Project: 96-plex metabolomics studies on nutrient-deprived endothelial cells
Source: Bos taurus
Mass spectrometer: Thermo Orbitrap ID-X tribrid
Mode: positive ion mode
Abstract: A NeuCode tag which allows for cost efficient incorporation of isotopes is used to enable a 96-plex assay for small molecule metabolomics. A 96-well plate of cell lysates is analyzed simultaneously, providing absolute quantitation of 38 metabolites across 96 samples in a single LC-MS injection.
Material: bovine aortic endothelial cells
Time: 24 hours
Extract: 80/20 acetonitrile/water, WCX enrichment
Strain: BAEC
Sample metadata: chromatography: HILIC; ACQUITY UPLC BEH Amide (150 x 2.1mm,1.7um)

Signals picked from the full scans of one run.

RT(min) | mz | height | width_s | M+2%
9.21 | 298.362 | 1.9e5 | 4 | -
9.21 | 300.292 | 1.5e5 | 5 | -
9.22 | 215.222 | 2.9e5 | 11 | -
9.22 | 294.339 | 3.2e5 | 35 | -
9.22 | 300.273 | 1.5e5 | 11 | -
9.22 | 293.316 | 1.4e5 | 14 | -
9.22 | 296.300 | 1.1e5 | 11 | -
9.22 | 295.220 | 1.0e5 | 8 | -
9.24 | 217.228 | 2.4e5 | 8 | -
9.24 | 292.204 | 1.6e5 | 6 | -
9.24 | 296.226 | 1.6e5 | 5 | -
9.24 | 294.214 | 9.9e4 | 7 | -
9.26 | 215.224 | 2.1e5 | 10 | -
9.26 | 214.274 | 1.8e5 | 5 | -
9.26 | 215.243 | 1.1e5 | 5 | -
9.26 | 293.331 | 4.5e5 | 9 | -
9.26 | 301.273 | 2.0e5 | 9 | -
9.26 | 292.223 | 1.8e5 | 5 | -
9.26 | 297.355 | 1.8e5 | 7 | -
9.26 | 296.347 | 1.8e5 | 17 | -
9.26 | 294.250 | 1.4e5 | 5 | -
9.28 | 210.245 | 5.7e5 | 4 | -
9.28 | 212.203 | 1.8e5 | 14 | -
9.28 | 300.273 | 1.5e5 | 5 | -
9.28 | 293.319 | 1.3e5 | 14 | -
9.28 | 300.301 | 1.3e5 | 5 | -
9.29 | 292.333 | 3.7e5 | 8 | -
9.29 | 291.324 | 1.1e5 | 22 | -
9.31 | 214.253 | 8.0e5 | 5 | -
9.31 | 213.268 | 6.2e5 | 17 | -
9.31 | 294.340 | 3.7e5 | 9 | -
9.31 | 298.278 | 2.1e5 | 5 | -
9.31 | 301.273 | 1.8e5 | 10 | -
9.31 | 292.223 | 1.5e5 | 13 | -
9.31 | 298.307 | 1.2e5 | 13 | -
9.31 | 294.250 | 9.7e4 | 6 | -
9.33 | 214.277 | 2.0e5 | 11 | -
9.33 | 293.336 | 8.2e5 | 4 | -
9.33 | 298.357 | 2.1e5 | 6 | -
9.33 | 296.358 | 1.4e5 | 6 | -
